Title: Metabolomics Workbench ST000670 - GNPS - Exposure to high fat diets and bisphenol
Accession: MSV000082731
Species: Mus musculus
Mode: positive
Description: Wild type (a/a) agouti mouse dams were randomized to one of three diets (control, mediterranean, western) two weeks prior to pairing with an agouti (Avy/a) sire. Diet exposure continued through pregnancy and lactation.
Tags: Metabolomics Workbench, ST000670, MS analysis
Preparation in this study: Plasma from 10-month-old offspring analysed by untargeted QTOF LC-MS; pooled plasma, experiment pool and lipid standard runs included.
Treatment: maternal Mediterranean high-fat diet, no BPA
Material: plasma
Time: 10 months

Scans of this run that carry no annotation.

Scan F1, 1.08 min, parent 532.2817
518.323=999,
532.279=445,
184.072=265,
500.315=96,
473.206=92,
515.355=29

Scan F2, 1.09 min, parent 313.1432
304.299=999,
149.023=579,
91.055=387,
212.234=160,
313.143=134,
205.085=130,
215.147=63,
133.065=32,
253.148=32,
57.071=31,
279.236=27,
239.072=25

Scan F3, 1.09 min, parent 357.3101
304.300=999,
59.062=822,
149.023=668,
313.145=399,
357.305=202,
284.108=180,
212.233=156,
205.084=149,
313.118=126,
283.114=116,
340.177=115,
228.049=108,
130.076=81,
340.354=66,
227.041=54,
199.134=50,
129.082=40,
88.113=33,
313.220=32,
215.140=26,
205.099=26

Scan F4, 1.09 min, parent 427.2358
397.201=999,
263.127=391,
427.232=314,
207.103=269,
59.063=237,
135.080=117,
410.290=81,
133.066=57,
199.109=46,
410.321=37,
149.099=35,
157.094=32,
156.091=32,
397.855=29,
217.122=27,
119.085=24,
171.123=24,
161.097=23,
397.299=22,
367.216=21,
88.112=20

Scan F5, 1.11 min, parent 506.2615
494.322=999,
184.073=545,
506.264=197,
476.312=112,
447.190=47,
125.000=30,
311.256=27

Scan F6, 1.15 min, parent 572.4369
520.337=999,
572.437=722,
184.072=475,
528.407=357,
555.414=343,
511.377=235,
387.282=183,
511.396=96,
386.274=88,
528.296=86,
502.337=73,
186.077=67,
502.307=65,
528.329=57,
133.085=49,
185.073=47,
528.374=46,
469.272=43,
273.243=41,
104.112=38,
371.229=29,
265.167=24,
240.112=23,
528.251=23,
128.083=23,
511.346=23,
107.089=21

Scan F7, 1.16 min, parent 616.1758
616.176=999,
590.320=636,
531.247=413,
557.161=105,
582.295=57,
407.254=51,
385.271=34,
146.981=17,
523.217=14

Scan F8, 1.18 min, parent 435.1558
398.322=999,
398.204=598,
435.157=534,
264.130=202,
398.231=149,
263.126=137,
274.273=120,
208.104=111,
135.079=90,
134.067=65,
207.099=62,
136.083=56,
339.259=55,
133.108=50,
119.084=42,
133.067=41,
171.117=36,
149.094=33,
156.090=31,
339.233=30,
172.124=29,
207.115=24,
174.105=22

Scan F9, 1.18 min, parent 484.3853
442.349=999,
484.382=794,
397.198=769,
467.353=490,
442.259=425,
263.132=271,
435.157=271,
133.084=270,
467.307=187,
467.377=184,
229.215=142,
89.062=123,
207.099=111,
425.310=99,
88.113=81,
435.180=80,
187.107=79,
101.057=77,
177.112=77,
327.205=70,
135.076=67,
449.349=61,
199.112=41,
88.084=36,
88.076=35,
291.117=33,
239.147=30

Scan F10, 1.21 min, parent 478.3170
478.321=999,
337.273=340,
448.340=276,
434.259=25,
263.242=12,
476.785=11,
413.300=10,
338.280=10,
461.291=8,
285.136=8

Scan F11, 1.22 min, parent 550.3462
550.347=999,
482.324=778,
478.321=604,
184.073=334,
491.277=250,
464.316=133,
337.271=131,
448.341=95,
533.277=65,
434.262=57,
367.282=56,
542.316=45,
482.272=42,
482.400=32,
482.197=32,
104.108=30,
399.188=24,
357.295=23,
492.323=21,
299.260=17,
131.003=16

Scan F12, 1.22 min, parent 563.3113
550.349=999,
491.278=385,
482.323=339,
478.324=239,
184.072=180,
104.107=127,
240.100=119,
337.274=114,
544.337=105,
526.332=103,
343.196=88,
464.319=84,
447.243=79,
479.183=75,
550.292=72,
558.282=65,
367.202=56,
448.345=55,
361.283=49,
497.198=43,
463.192=35,
559.307=31,
525.229=30,
523.218=30,
124.999=27,
543.310=23,
542.327=23,
526.254=22
